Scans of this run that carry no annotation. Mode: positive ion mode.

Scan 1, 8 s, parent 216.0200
# m/z (Th);Rel. Int.
193.0037;999
151.9385;135
164.9911;126
148.9775;65
133.9273;64
216.0199;60
162.9940;39
100.0756;36
150.9753;34

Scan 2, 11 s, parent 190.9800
# m/z (Th);Rel. Int.
105.9632;999
169.0394;279
151.0292;244
168.0085;214
149.9533;212
167.9639;167
167.0245;128
149.9409;114
149.9975;89
149.0141;82

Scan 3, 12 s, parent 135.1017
# m/z (Th);Rel. Int.
75.9357;999
116.9620;606
93.9461;419
76.9332;265
117.9596;243
111.9567;134
94.9436;99
59.9308;54
93.9014;53
55.9349;26

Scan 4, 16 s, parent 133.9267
# m/z (Th);Rel. Int.
74.9380;999
115.9642;980
75.9357;511
92.9483;395
72.9375;392
116.9626;297
74.9280;283
93.9461;230
64.9276;194
73.9380;155

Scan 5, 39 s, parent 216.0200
# m/z (Th);Rel. Int.
193.0034;999
151.9379;199
162.9926;128
148.9782;100
133.9275;71
164.9918;55
150.9759;48
174.9931;43
169.1643;37
157.0261;36

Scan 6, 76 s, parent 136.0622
# m/z (Th);Rel. Int.
76.9332;999
117.9595;958
136.0613;911
113.0465;891
85.0516;798
55.9349;533
91.0544;434
90.9479;369
70.9422;228
94.9435;205

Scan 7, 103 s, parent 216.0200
# m/z (Th);Rel. Int.
193.0032;999
148.9773;195
151.9382;162
162.9933;77
216.0213;64
133.9283;57
174.9918;53
157.0266;51
160.9777;47
172.0919;45

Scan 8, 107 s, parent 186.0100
# m/z (Th);Rel. Int.
162.9928;999
84.9599;759
102.9708;169
121.9667;161
143.9977;59
186.0091;44
125.9866;38
144.9827;37
162.0082;36
62.9297;28

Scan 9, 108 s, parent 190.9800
# m/z (Th);Rel. Int.
105.9630;999
151.0291;484
169.0398;471
167.0241;282
149.9528;250
167.9772;175
167.9636;166
168.0083;149
149.9410;127
131.9297;63

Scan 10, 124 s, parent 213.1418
# m/z (Th);Rel. Int.
213.1419;999
145.0428;388
129.0479;287
195.1312;235
197.1105;107
179.1000;80
131.0271;75
147.0220;33
162.9929;25
196.1332;20

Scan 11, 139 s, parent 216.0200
# m/z (Th);Rel. Int.
193.0036;999
151.9376;219
162.9930;112
133.9270;101
164.9914;95
216.0199;94
148.9771;84
160.9773;48
134.0731;43
80.9482;32

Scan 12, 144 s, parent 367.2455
# m/z (Th);Rel. Int.
306.2789;999
350.3055;187
307.2821;75
367.2473;63
88.0758;56
98.0601;34
69.0703;20

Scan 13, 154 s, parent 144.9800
# m/z (Th);Rel. Int.
121.9662;999
103.9556;285
62.9295;229
144.9822;36

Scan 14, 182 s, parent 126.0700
# m/z (Th);Rel. Int.
126.0663;999
84.0446;37
86.0604;36
85.0285;30
85.0393;27
91.9108;19
72.0235;18
70.0064;17
69.0704;16
70.9800;14

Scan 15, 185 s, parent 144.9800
# m/z (Th);Rel. Int.
121.9662;999
62.9295;182
103.9556;127
144.9822;56

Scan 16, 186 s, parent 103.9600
# m/z (Th);Rel. Int.
75.9952;999
62.9296;677
58.0656;217
60.0814;134

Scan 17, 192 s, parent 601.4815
# m/z (Th);Rel. Int.
321.2398;999
601.4774;929
81.0705;89
229.0021;77
187.1002;77
110.9744;60
118.8361;60
70.0731;58

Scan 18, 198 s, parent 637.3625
# m/z (Th);Rel. Int.
316.9458;999
300.9503;498
330.9611;462
314.9656;425
385.0444;299
91.0575;290
302.9665;235
469.1403;228
73.0472;206
399.0607;200

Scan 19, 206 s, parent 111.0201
# m/z (Th);Rel. Int.
69.0451;999
91.9143;131
91.9088;103
80.9062;92
88.0048;86
50.9111;74
56.9078;73
55.9894;70

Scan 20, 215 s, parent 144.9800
# m/z (Th);Rel. Int.
121.9662;999
103.9556;284
62.9295;217
144.9822;40

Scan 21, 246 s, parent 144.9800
# m/z (Th);Rel. Int.
121.9662;999
103.9556;346
62.9295;237
144.9822;34
131.9617;26

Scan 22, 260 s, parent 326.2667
# m/z (Th);Rel. Int.
326.2667;999
280.8117;234
279.9209;159
302.9356;89
90.9766;84
89.0599;80
303.8279;80
303.1135;34
133.0858;33
285.1390;29

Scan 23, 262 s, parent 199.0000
# m/z (Th);Rel. Int.
148.9772;999
177.0085;173
91.0543;93
90.9767;72
74.0968;41
171.9938;31
130.9663;30
98.0965;27
62.9294;22

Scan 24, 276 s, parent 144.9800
# m/z (Th);Rel. Int.
121.9662;999
103.9557;347
62.9295;255
144.9822;39
131.9618;24

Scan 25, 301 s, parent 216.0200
# m/z (Th);Rel. Int.
193.0036;999
162.9928;130
148.9772;115
216.0196;99
160.9771;62
164.9908;24
134.0730;23
194.0072;22

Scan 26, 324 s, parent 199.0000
# m/z (Th);Rel. Int.
148.9773;999
90.9768;121
177.0086;102
91.0543;77
74.0968;49
130.9667;35
98.0966;34
171.9937;32
116.1072;24

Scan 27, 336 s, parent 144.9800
# m/z (Th);Rel. Int.
121.9662;999
103.9556;281
62.9295;210
144.9823;33
131.9618;23

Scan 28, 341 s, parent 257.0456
# m/z (Th);Rel. Int.
162.9929;999
257.0456;744
193.0036;635
213.0203;199
120.9874;132
148.9774;113
233.0347;99
233.0716;98
174.9939;53
225.0191;47

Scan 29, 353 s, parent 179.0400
# m/z (Th);Rel. Int.
138.9928;999
155.9748;501
102.9483;154
140.9513;108
113.9638;97
96.9377;96
72.9374;80
114.9482;78
142.9671;69
132.9588;64

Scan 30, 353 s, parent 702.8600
# m/z (Th);Rel. Int.
226.9518;999
158.9642;526
90.9767;502
362.9268;110
294.9396;24

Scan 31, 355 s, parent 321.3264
# m/z (Th);Rel. Int.
321.3266;999
64.9779;121
184.8890;36
90.9767;21
296.3229;17
117.9494;16
227.9780;16
69.0451;15
124.9482;14
55.0553;14

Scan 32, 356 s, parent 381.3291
# m/z (Th);Rel. Int.
381.3298;999
308.2952;335
145.0428;257
129.0479;212
69.0451;69
352.3216;39
309.2968;31
365.2969;23
132.1018;19
306.2799;18

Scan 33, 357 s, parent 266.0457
# m/z (Th);Rel. Int.
148.9773;999
243.0303;351
171.9931;246
174.9929;170
266.0454;68
69.0452;68
225.0198;57
175.1142;45
95.8944;35
111.9691;31

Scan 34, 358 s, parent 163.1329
# m/z (Th);Rel. Int.
113.9638;999
131.9743;393
140.9910;385
139.9877;290
72.9374;284
90.9477;126
138.9927;71
140.9740;67
139.9768;45
121.9661;44

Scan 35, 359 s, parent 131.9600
# m/z (Th);Rel. Int.
88.0044;999
62.9295;635
121.9662;460
97.0096;444
89.0021;414
87.0042;252
115.9641;213
98.0073;175
113.9638;155
117.9596;79

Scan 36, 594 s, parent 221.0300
# m/z (Th);Rel. Int.
198.0186;999
156.9697;321
154.0290;107
84.9598;60
95.0604;59
113.9636;46
138.9590;41

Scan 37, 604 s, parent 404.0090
# m/z (Th);Rel. Int.
235.0630;999
334.9875;722
191.0365;651
217.0524;588
380.9933;523
362.9823;500
352.9980;103
147.0099;84
189.0208;78
116.9636;72

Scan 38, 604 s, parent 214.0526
# m/z (Th);Rel. Int.
149.9405;999
145.0428;686
131.9297;533
129.0479;475
195.1312;335
173.0010;205
197.1106;167
131.9744;151
179.0996;147
131.0270;119

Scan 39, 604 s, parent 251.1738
# m/z (Th);Rel. Int.
251.1731;999
133.9697;80
59.0498;75
69.0454;73
115.9599;69
81.0706;50
104.9700;42

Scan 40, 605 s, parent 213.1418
# m/z (Th);Rel. Int.
213.1420;999
145.0429;356
129.0479;244
195.1313;207
149.9405;169
197.1106;103
131.9299;97
179.1002;70
131.0272;65
162.9928;31

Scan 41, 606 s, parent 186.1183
# m/z (Th);Rel. Int.
121.9662;999
162.9928;728
186.1182;486
144.9821;221
122.9641;189
117.9597;149
116.9520;133
163.1153;100
62.9295;93
120.9651;89

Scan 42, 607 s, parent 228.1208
# m/z (Th);Rel. Int.
228.1211;999
205.9998;82
163.9641;74
64.9821;58

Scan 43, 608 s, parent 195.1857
# m/z (Th);Rel. Int.
113.9637;999
131.9742;430
195.1855;345
72.9374;161
90.9477;42
154.9902;38

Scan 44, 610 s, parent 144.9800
# m/z (Th);Rel. Int.
121.9662;999
103.9556;211
62.9295;200
144.9822;32

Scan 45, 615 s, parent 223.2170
# m/z (Th);Rel. Int.
223.2173;999
141.9588;203
159.9694;187
113.9638;164
72.9375;90
155.9749;71
200.9727;54
200.0165;48
131.9743;46
177.9568;39

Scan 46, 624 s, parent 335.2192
# m/z (Th);Rel. Int.
335.2183;999
272.0943;856
249.0793;294
254.0839;270
282.8753;70
229.0516;59
284.2529;58
69.0452;56
58.0272;46
63.9154;41

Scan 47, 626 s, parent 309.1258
# m/z (Th);Rel. Int.
286.1102;999
268.0998;276
309.1261;61
69.0451;46
72.9375;44
287.1136;41
69.0703;35
70.9583;32
57.0705;30
95.0859;29

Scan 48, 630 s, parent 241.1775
# m/z (Th);Rel. Int.
200.2011;999
241.1776;815
191.0240;152
219.0195;68
91.9122;66
201.2041;56
71.0859;48
88.0761;46
81.0699;45
101.0594;41

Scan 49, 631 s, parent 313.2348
# m/z (Th);Rel. Int.
313.2350;999
60.0813;36
91.9127;27
57.0705;21
81.0779;19
215.8169;18
186.0910;17
258.1300;17
81.0701;17

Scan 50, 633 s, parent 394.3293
# m/z (Th);Rel. Int.
394.3298;999
335.1663;61
353.1770;36
87.0441;26
57.0704;21
386.1790;19
69.0453;17
370.3971;17
290.0978;17

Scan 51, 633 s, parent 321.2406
# m/z (Th);Rel. Int.
321.2412;999
299.0623;112
91.9129;84
274.8534;83
64.9780;77
69.0452;68
142.1390;56
265.9182;52
85.1014;49
139.9441;49

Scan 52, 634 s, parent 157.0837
# m/z (Th);Rel. Int.
115.9643;999
157.0838;531
133.9749;291
74.9381;288
92.9482;132
115.0947;102
113.9639;93
102.0918;92
72.9375;91
114.0917;34

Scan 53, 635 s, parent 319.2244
# m/z (Th);Rel. Int.
319.2249;999
118.0866;71
254.8447;56
90.9768;43
93.0698;36
64.9779;35
122.1486;33
155.9324;30
56.9454;26
86.0270;26

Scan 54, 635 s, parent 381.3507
# m/z (Th);Rel. Int.
308.2946;999
352.3212;272
145.0431;198
129.0479;172
309.2969;105
363.3216;34
365.3001;30
117.1021;30
353.3239;25
131.0268;21

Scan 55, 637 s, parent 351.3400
# m/z (Th);Rel. Int.
351.3380;999
69.0451;52
333.3222;34
333.2820;33
95.0855;31
57.0705;29
123.1168;25
216.2350;22
115.0675;20
109.1012;19

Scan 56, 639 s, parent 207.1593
# m/z (Th);Rel. Int.
115.9642;999
133.9748;323
184.0013;138
156.9907;69
116.9718;50
165.9919;49
83.0860;37
133.1021;35
71.0861;32
121.1007;32

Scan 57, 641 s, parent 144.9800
# m/z (Th);Rel. Int.
121.9662;999
62.9295;190
103.9557;173
144.9823;42

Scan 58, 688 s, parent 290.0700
# m/z (Th);Rel. Int.
267.0593;999
57.0705;104
265.0423;97
125.9986;66
111.0685;61
97.9150;58

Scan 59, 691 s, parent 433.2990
# m/z (Th);Rel. Int.
229.0018;999
433.3008;504
214.9861;498
213.0074;379
247.0121;303
89.0602;244
232.9975;231
281.1075;196
267.0911;181
198.9914;82

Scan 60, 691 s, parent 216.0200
# m/z (Th);Rel. Int.
193.0037;999
162.9931;113
148.9771;106
216.0199;73
160.9772;45

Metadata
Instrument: Q Exactive
Study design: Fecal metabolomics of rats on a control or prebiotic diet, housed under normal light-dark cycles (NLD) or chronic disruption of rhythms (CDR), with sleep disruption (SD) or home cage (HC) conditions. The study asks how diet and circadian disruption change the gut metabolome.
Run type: blank
Title: ONR Primary - Rat - fecal
Keywords: ONR, Stool, metabolomics, sleep, GNPS
Accession: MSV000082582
